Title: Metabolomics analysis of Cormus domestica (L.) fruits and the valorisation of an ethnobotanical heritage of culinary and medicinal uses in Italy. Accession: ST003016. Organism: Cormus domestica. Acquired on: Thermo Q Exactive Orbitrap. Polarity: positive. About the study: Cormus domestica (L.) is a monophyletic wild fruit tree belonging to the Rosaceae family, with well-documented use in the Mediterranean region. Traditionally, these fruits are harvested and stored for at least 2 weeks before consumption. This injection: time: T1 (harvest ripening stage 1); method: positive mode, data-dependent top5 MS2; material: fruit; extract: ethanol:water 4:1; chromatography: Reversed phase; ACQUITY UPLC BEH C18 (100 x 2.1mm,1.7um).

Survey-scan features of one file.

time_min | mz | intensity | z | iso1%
7.24 | 185.1174 | 6.5e5 | - | -
7.25 | 353.1933 | 1.7e6 | - | -
7.28 | 293.1721 | 4.3e6 | - | -
7.28 | 113.0596 | 2.8e6 | - | -
7.28 | 401.2143 | 2.0e6 | - | -
7.28 | 219.0263 | 1.0e6 | - | -
7.28 | 235.1691 | 6.9e5 | - | -
7.28 | 288.2167 | 5.0e5 | - | -
7.29 | 334.2738 | 3.4e6 | - | -
7.29 | 307.1514 | 2.2e6 | 1 | 17
7.29 | 209.1508 | 2.0e6 | - | -
7.29 | 162.9915 | 1.4e6 | - | -
7.29 | 327.1777 | 1.2e6 | - | -
7.29 | 271.1902 | 1.1e6 | - | -
7.29 | 469.2041 | 9.8e5 | - | -
7.29 | 151.1480 | 9.0e5 | - | -
7.29 | 263.1252 | 6.7e5 | - | -
7.29 | 169.1585 | 6.6e5 | - | -
7.30 | 261.1459 | 2.2e6 | - | -
7.30 | 285.1693 | 9.1e5 | - | -
7.30 | 135.0802 | 6.9e5 | - | -
7.32 | 241.1407 | 3.7e6 | 1 | 12
7.32 | 144.1381 | 2.8e6 | - | -
7.32 | 209.1144 | 2.7e6 | 1 | 12
7.32 | 187.1327 | 1.7e6 | - | -
7.32 | 143.0335 | 6.9e5 | - | -
7.32 | 201.1483 | 5.9e5 | - | -
7.34 | 294.1755 | 8.2e5 | - | -
7.34 | 513.2668 | 6.7e5 | - | -
7.34 | 214.2162 | 6.1e5 | - | -
7.36 | 265.1045 | 6.2e6 | - | -
7.36 | 277.1409 | 2.0e6 | - | -
7.36 | 252.1567 | 9.9e5 | - | -
7.36 | 230.1748 | 9.1e5 | - | -
7.36 | 212.1642 | 7.2e5 | - | -
7.36 | 299.1830 | 5.5e5 | - | -
7.37 | 443.2250 | 8.5e5 | - | -
7.37 | 207.1351 | 6.2e5 | - | -
7.39 | 195.0779 | 2.6e6 | - | -
7.39 | 644.9514 | 1.6e6 | 2 | 74
7.39 | 337.1983 | 1.3e6 | - | -
7.39 | 173.0960 | 1.1e6 | - | -
7.39 | 244.2269 | 9.5e5 | - | -
7.39 | 319.1878 | 8.9e5 | - | -
7.39 | 622.9695 | 6.4e5 | 2 | 113
7.39 | 297.2058 | 5.1e5 | - | -
7.41 | 265.1773 | 5.5e6 | 1 | 14
7.41 | 381.1881 | 1.5e6 | 1 | 19
7.41 | 162.9914 | 1.3e6 | - | -
7.43 | 225.1846 | 5.8e5 | - | -
7.44 | 389.2506 | 1.4e6 | 1 | 19
7.44 | 557.2929 | 5.3e5 | - | -
7.45 | 191.1640 | 5.8e6 | 1 | 11
7.45 | 353.1932 | 2.2e6 | 1 | 20
7.45 | 367.1725 | 1.0e6 | - | -
7.45 | 143.0335 | 7.6e5 | - | -
7.45 | 173.1534 | 5.0e5 | - | -
7.47 | 141.9584 | 3.7e6 | - | -
7.47 | 179.1037 | 2.3e6 | - | -
7.47 | 139.1116 | 1.8e6 | - | -
7.47 | 192.1381 | 1.6e6 | - | -
7.47 | 157.1222 | 1.4e6 | - | -
7.47 | 115.1116 | 1.0e6 | - | -
7.47 | 236.2218 | 1.0e6 | - | -
7.48 | 251.1252 | 3.0e6 | - | -
7.48 | 261.1096 | 9.3e5 | - | -
7.48 | 229.1430 | 6.4e5 | - | -
7.48 | 186.9810 | 6.3e5 | - | -
7.49 | 295.1515 | 2.3e6 | - | -
7.49 | 293.1358 | 1.7e6 | - | -
7.49 | 115.0387 | 8.0e5 | - | -
7.49 | 178.1224 | 7.4e5 | - | -
7.49 | 429.2461 | 5.2e5 | - | -
7.51 | 701.4935 | 2.3e6 | 2 | 84
7.51 | 255.1565 | 1.7e6 | - | -
7.51 | 281.1358 | 1.4e6 | - | -
7.51 | 162.9913 | 1.4e6 | - | -
7.51 | 679.5116 | 1.3e6 | 2 | 77
7.51 | 690.5026 | 1.1e6 | 2 | 87
7.51 | 179.1069 | 8.7e5 | - | -
7.51 | 336.2895 | 6.4e5 | - | -
7.51 | 349.1619 | 5.9e5 | - | -
7.52 | 221.1508 | 1.4e6 | - | -
7.52 | 365.1932 | 1.3e6 | 1 | 23
7.52 | 199.1691 | 8.8e5 | - | -
7.52 | 143.0334 | 7.4e5 | - | -
7.53 | 237.1457 | 2.6e6 | - | -
7.53 | 223.1301 | 1.8e6 | - | -
7.53 | 275.1615 | 1.5e6 | - | -
7.53 | 253.1796 | 1.1e6 | - | -
7.53 | 151.1480 | 8.6e5 | - | -
7.53 | 272.2582 | 6.7e5 | - | -
7.53 | 215.1640 | 6.2e5 | - | -
7.53 | 229.1797 | 6.2e5 | - | -
7.53 | 207.1741 | 5.1e5 | - | -
7.55 | 193.1196 | 5.8e5 | - | -
7.56 | 369.1881 | 5.1e6 | 1 | 19
7.56 | 265.1772 | 3.7e6 | 1 | 14
7.56 | 241.1407 | 2.7e6 | - | -
7.57 | 263.1616 | 3.2e6 | 1 | 18
7.57 | 199.1301 | 1.6e6 | - | -
7.57 | 385.2196 | 9.2e5 | - | -
7.57 | 143.0335 | 7.3e5 | - | -
7.57 | 246.2426 | 5.9e5 | - | -
7.57 | 407.2038 | 5.2e5 | - | -
7.59 | 163.0388 | 3.5e6 | - | -
7.59 | 181.0494 | 3.3e6 | - | -
7.59 | 268.1542 | 1.5e6 | - | -
7.59 | 162.9915 | 1.3e6 | - | -
7.59 | 241.1770 | 9.5e5 | - | -
7.59 | 471.2199 | 8.3e5 | - | -
7.59 | 261.0522 | 8.1e5 | - | -
7.59 | 373.2193 | 5.6e5 | - | -
7.60 | 281.1722 | 4.7e6 | 1 | 12
7.60 | 265.1409 | 1.2e6 | - | -
7.60 | 225.1485 | 6.7e5 | - | -
7.60 | 334.2739 | 5.4e5 | - | -
7.61 | 758.0355 | 2.3e6 | 2 | 87
7.61 | 736.0534 | 1.4e6 | 2 | 80
7.61 | 173.1647 | 1.4e6 | - | -
7.61 | 747.0446 | 1.0e6 | 2 | 71
7.61 | 141.1272 | 9.0e5 | - | -
7.63 | 172.1694 | 1.2e6 | - | -
7.63 | 197.1149 | 7.6e5 | - | -
7.64 | 228.2320 | 6.9e5 | - | -
7.66 | 395.1674 | 1.7e6 | - | -
7.66 | 221.1145 | 9.0e5 | - | -
7.67 | 125.9861 | 4.6e6 | - | -
7.67 | 239.1251 | 2.1e6 | - | -
7.67 | 335.1827 | 1.6e6 | - | -
7.67 | 293.1358 | 1.3e6 | - | -
7.67 | 179.1068 | 7.7e5 | - | -
7.67 | 245.1746 | 5.0e5 | - | -
7.70 | 447.2199 | 1.3e6 | - | -
7.71 | 151.1480 | 3.7e6 | - | -
7.71 | 229.1797 | 3.2e6 | 1 | 12
7.71 | 814.5777 | 1.8e6 | 2 | 102
7.71 | 169.1585 | 1.6e6 | - | -
7.71 | 215.1640 | 1.3e6 | - | -
7.71 | 528.7329 | 1.3e6 | 3 | 86
7.71 | 792.5957 | 8.3e5 | 2 | 103
7.71 | 232.1906 | 8.0e5 | - | -
7.71 | 550.7148 | 7.7e5 | 3 | 124
7.71 | 385.1831 | 6.7e5 | - | -
7.71 | 803.5868 | 6.6e5 | 2 | 93
7.71 | 259.1292 | 5.5e5 | - | -
7.71 | 348.2895 | 5.3e5 | - | -
7.72 | 143.0334 | 7.3e5 | - | -
7.72 | 369.2249 | 6.2e5 | - | -
7.74 | 141.9585 | 3.5e6 | - | -
7.74 | 186.2214 | 1.9e6 | - | -
7.74 | 363.1776 | 6.3e5 | - | -
7.75 | 263.1616 | 2.4e6 | - | -
7.75 | 233.1509 | 1.3e6 | - | -
7.75 | 183.1378 | 7.7e5 | - | -
7.75 | 193.1586 | 6.7e5 | - | -
7.75 | 437.2144 | 6.0e5 | - | -
7.75 | 279.1932 | 5.4e5 | - | -
7.75 | 185.1534 | 5.2e5 | - | -
7.76 | 261.1459 | 1.3e6 | - | -
7.76 | 244.2269 | 1.1e6 | - | -
7.78 | 197.1536 | 1.3e6 | - | -
7.78 | 247.1302 | 7.0e5 | - | -
7.78 | 581.0819 | 5.6e5 | - | -
7.79 | 125.9861 | 4.4e6 | - | -
7.79 | 239.1615 | 2.7e6 | - | -
7.79 | 241.1406 | 2.0e6 | - | -
7.79 | 223.1683 | 1.9e6 | - | -
7.79 | 566.4274 | 1.2e6 | 3 | 97
7.79 | 588.4092 | 1.1e6 | 3 | 104
7.79 | 871.1193 | 7.6e5 | 2 | 107
7.79 | 573.7545 | 5.9e5 | 3 | 108
7.80 | 205.1585 | 6.7e5 | - | -
7.80 | 143.0334 | 6.4e5 | - | -
7.80 | 359.2037 | 5.2e5 | - | -
7.82 | 277.1773 | 6.5e6 | 1 | 17
7.82 | 255.1952 | 3.6e6 | 1 | 17
7.82 | 539.2095 | 1.5e6 | - | -
7.82 | 237.1846 | 1.4e6 | - | -
7.82 | 325.1620 | 1.2e6 | - | -
7.82 | 115.0388 | 7.9e5 | - | -
7.82 | 300.2532 | 5.6e5 | - | -
7.82 | 272.2219 | 5.2e5 | - | -
7.83 | 172.2058 | 1.0e6 | - | -
7.83 | 143.9965 | 7.0e5 | - | -
7.84 | 321.2035 | 8.6e5 | - | -
7.84 | 334.2738 | 7.1e5 | - | -
7.84 | 197.1646 | 6.1e5 | - | -
7.86 | 277.1409 | 2.7e6 | 1 | 16
7.86 | 255.1588 | 2.1e6 | - | -
7.86 | 278.0279 | 1.9e6 | - | -
7.86 | 256.0458 | 1.7e6 | - | -
7.86 | 172.1694 | 5.3e5 | - | -
7.87 | 626.1042 | 9.4e5 | 3 | 132
7.87 | 604.1220 | 9.0e5 | 3 | 119
7.88 | 267.1929 | 3.4e6 | - | -
7.88 | 246.2426 | 8.5e5 | - | -
7.88 | 336.2895 | 7.7e5 | - | -
7.88 | 339.2143 | 5.8e5 | - | -
7.90 | 184.9853 | 1.6e6 | - | -
